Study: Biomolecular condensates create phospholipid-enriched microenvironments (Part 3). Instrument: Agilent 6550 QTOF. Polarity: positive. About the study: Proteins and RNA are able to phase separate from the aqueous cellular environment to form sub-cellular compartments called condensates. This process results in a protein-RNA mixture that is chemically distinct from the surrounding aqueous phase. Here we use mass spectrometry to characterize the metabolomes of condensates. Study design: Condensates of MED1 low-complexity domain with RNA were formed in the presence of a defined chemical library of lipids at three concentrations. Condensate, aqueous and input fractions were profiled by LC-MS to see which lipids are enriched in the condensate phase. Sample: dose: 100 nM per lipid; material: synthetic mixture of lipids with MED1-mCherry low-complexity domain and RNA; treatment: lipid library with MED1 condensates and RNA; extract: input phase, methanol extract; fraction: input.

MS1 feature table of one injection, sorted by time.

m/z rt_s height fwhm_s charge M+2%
279.191 1424 1.9e4 27 - -
155.069 1424 1.5e4 68 - -
165.090 1425 2.3e4 24 - -
197.152 1425 2.3e4 27 - -
236.172 1427 2.2e4 24 - -
132.064 1427 1.7e4 24 - -
247.129 1427 1.6e4 11 - -
165.054 1428 2.2e4 112 - -
257.175 1428 1.9e4 12 - -
249.184 1428 1.6e4 168 - -
236.005 1428 1.4e4 24 - -
295.202 1429 5.4e4 24 - -
209.189 1429 4.2e4 24 - -
239.162 1429 2.1e4 10 - -
263.236 1430 1.6e4 342 - -
357.990 1431 1.7e4 99 - -
222.120 1432 5.0e4 24 - -
169.085 1432 3.4e4 24 - -
224.127 1432 2.5e4 24 - -
265.179 1432 2.5e4 75 - -
249.108 1434 3.7e4 12 - -
267.157 1434 1.3e4 7 - -
238.142 1435 3.2e4 24 - -
295.103 1435 1.4e4 6 - -
169.082 1438 3.4e4 10 - -
224.204 1438 2.4e4 7 - -
265.248 1438 1.3e4 7 - -
224.124 1439 2.6e4 10 - -
115.035 1441 1.9e4 10 - -
299.158 1441 1.8e4 7 - -
279.188 1441 1.8e4 10 - -
314.984 1442 1.3e4 22 - -
279.158 1443 3.1e4 15 - -
265.252 1443 1.3e4 15 - -
318.937 1444 3.0e4 60 - -
357.989 1444 1.5e4 60 - -
306.128 1445 2.2e4 70 - -
255.122 1447 1.7e4 15 - -
149.058 1447 1.5e4 32 - -
323.133 1448 3.0e4 75 - -
177.086 1450 1.9e4 32 - -
174.074 1450 5.2e4 71 - -
236.005 1452 1.4e4 15 - -
239.157 1454 2.0e4 9 - -
236.094 1454 1.3e4 74 - -
141.088 1456 1.2e4 5 - -
204.112 1458 1.5e4 44 - -
107.047 1462 1.1e4 12 - -
132.064 1464 1.6e4 74 - -
238.142 1465 3.5e4 32 - -
197.152 1465 2.2e4 32 - -
222.119 1466 5.1e4 32 - -
249.183 1466 1.5e4 32 - -
239.160 1468 2.1e4 38 - -
263.235 1471 1.7e4 36 - -
219.172 1471 1.3e4 14 - -
224.126 1473 2.1e4 63 - -
205.082 1481 1.1e4 8 - -
239.158 1482 2.2e4 12 - -
263.236 1482 2.0e4 11 - -
137.058 1482 1.3e4 83 - -
367.171 1486 1.1e4 56 - -
352.155 1487 1.2e4 71 - -
255.122 1493 1.8e4 94 - -
267.193 1493 9.2e3 61 - -
107.047 1496 1.3e4 79 - -
214.087 1498 1.1e4 21 - -
183.100 1498 9.2e3 61 - -
240.960 1500 8.3e3 34 - -
187.095 1501 1.1e4 64 - -
269.137 1505 2.1e4 101 - -
205.157 1506 8.5e3 54 - -
239.125 1508 1.1e4 10 - -
121.050 1508 9.1e3 50 - -
327.208 1510 1.7e4 54 - -
235.130 1510 1.4e4 8 - -
268.226 1510 7.7e3 47 - -
241.214 1511 1.3e4 79 - -
317.082 1512 2.0e4 71 - -
214.089 1512 1.1e4 49 - -
339.222 1512 6.1e3 34 - -
314.094 1514 3.8e4 93 - -
193.121 1514 7.5e3 47 - -
273.182 1514 5.3e3 19 - -
313.194 1515 1.2e4 69 - -
239.197 1515 7.2e3 47 - -
254.146 1515 6.7e3 44 - -
275.163 1515 6.2e3 34 - -
201.110 1515 6.0e3 40 - -
233.188 1515 5.7e3 19 - -
109.064 1515 5.1e3 38 - -
213.147 1516 1.2e4 75 - -
238.142 1517 4.3e4 83 - -
224.207 1517 3.0e4 113 - -
263.234 1517 2.3e4 83 - -
209.152 1517 2.0e4 113 - -
267.157 1517 1.7e4 113 - -
323.184 1517 1.4e4 80 - -
175.110 1517 9.7e3 60 - -
354.242 1517 5.8e3 33 - -
270.172 1517 5.2e3 36 - -
291.263 1518 1.2e4 76 - -
247.225 1518 8.1e3 46 - -
240.165 1518 4.8e3 16 - -
163.037 1519 1.5e4 97 - -
249.145 1519 6.1e3 23 - -
204.111 1520 1.8e4 87 - -
279.267 1520 8.4e3 54 - -
292.197 1520 8.2e3 48 - -
261.220 1520 6.6e3 45 - -
269.208 1520 6.2e3 38 - -
344.220 1520 5.6e3 16 - -
271.200 1520 4.9e3 7 - -
278.262 1520 4.8e3 35 - -
280.196 1520 4.3e3 36 - -
316.163 1521 6.5e3 5 - -
255.192 1521 5.2e3 28 - -
266.256 1521 4.2e3 8 - -
253.142 1522 3.3e4 113 - -
259.197 1522 1.3e4 9 - -
348.185 1522 9.7e3 33 - -
153.089 1522 9.3e3 59 - -
253.214 1522 7.9e3 48 - -
210.119 1522 6.5e3 45 - -
228.231 1522 5.8e3 38 - -
400.253 1522 5.5e3 35 - -
327.077 1522 4.4e3 32 - -
227.199 1523 1.4e4 73 - -
269.245 1523 1.1e4 68 - -
111.079 1523 5.8e3 14 - -
241.142 1523 4.8e3 10 - -
289.246 1524 8.2e3 57 - -
328.110 1524 7.4e3 23 - -
181.121 1524 7.4e3 46 - -
227.127 1524 6.2e3 15 - -
241.145 1524 4.5e3 34 - -
217.080 1524 3.5e3 14 - -
279.190 1525 2.3e4 112 - -
296.217 1525 2.3e4 135 - -
249.183 1525 1.9e4 83 - -
316.160 1525 6.7e3 7 - -
275.254 1525 6.7e3 36 - -
313.143 1525 6.1e3 28 - -
243.169 1525 5.8e3 27 - -
211.096 1525 5.7e3 41 - -
291.158 1525 5.3e3 20 - -
210.155 1525 4.6e3 12 - -
97.064 1525 4.6e3 29 - -
280.257 1525 4.2e3 7 - -
271.225 1525 4.2e3 28 - -
191.142 1525 4.0e3 29 - -
675.465 1525 3.5e3 26 - -
153.055 1525 3.4e3 28 - -
421.333 1525 3.4e3 12 - -
247.129 1526 5.2e4 41 1 -
149.022 1526 3.6e4 112 - -
291.194 1526 3.5e4 114 - -
115.037 1526 2.3e4 113 - -
267.122 1526 1.8e4 111 - -
328.211 1526 1.6e4 114 - -
300.164 1526 1.3e4 42 - -
163.073 1526 1.3e4 72 - -
282.277 1526 1.2e4 62 - -
341.196 1526 1.1e4 70 - -
155.105 1526 8.9e3 45 - -
340.212 1526 7.8e3 43 - -
267.229 1526 6.7e3 41 - -
197.116 1526 4.4e3 25 - -
268.161 1526 3.7e3 8 - -
333.166 1527 4.7e4 57 1 -
165.053 1527 2.4e4 113 - -
259.199 1527 1.4e4 68 - -
245.187 1527 1.1e4 52 1 -
255.157 1527 1.1e4 62 - -
213.184 1527 1.0e4 52 - -
247.204 1527 7.2e3 38 - -
264.242 1527 5.3e3 19 - -
241.177 1527 5.1e3 23 - -
133.048 1527 5.1e3 18 - -
229.152 1527 4.0e3 22 - -
306.265 1527 3.0e3 24 - -
279.158 1528 4.7e4 93 1 -
315.153 1528 4.2e4 13 - -
257.174 1528 2.8e4 113 - -
239.160 1528 2.5e4 49 1 -
249.219 1528 1.9e4 113 - -
149.058 1528 1.8e4 83 - -
331.186 1528 1.6e4 49 1 -
215.126 1528 1.5e4 89 - -
227.157 1528 1.4e4 56 - -
205.084 1528 1.3e4 72 - -
303.198 1528 1.2e4 62 - -
301.141 1528 9.2e3 34 - -
317.171 1528 7.7e3 33 - -
242.174 1528 7.5e3 41 - -
265.212 1528 6.9e3 27 - -
257.073 1528 5.2e3 25 - -
207.100 1528 4.4e3 24 - -
322.292 1528 4.4e3 30 - -
177.055 1528 4.1e3 30 - -
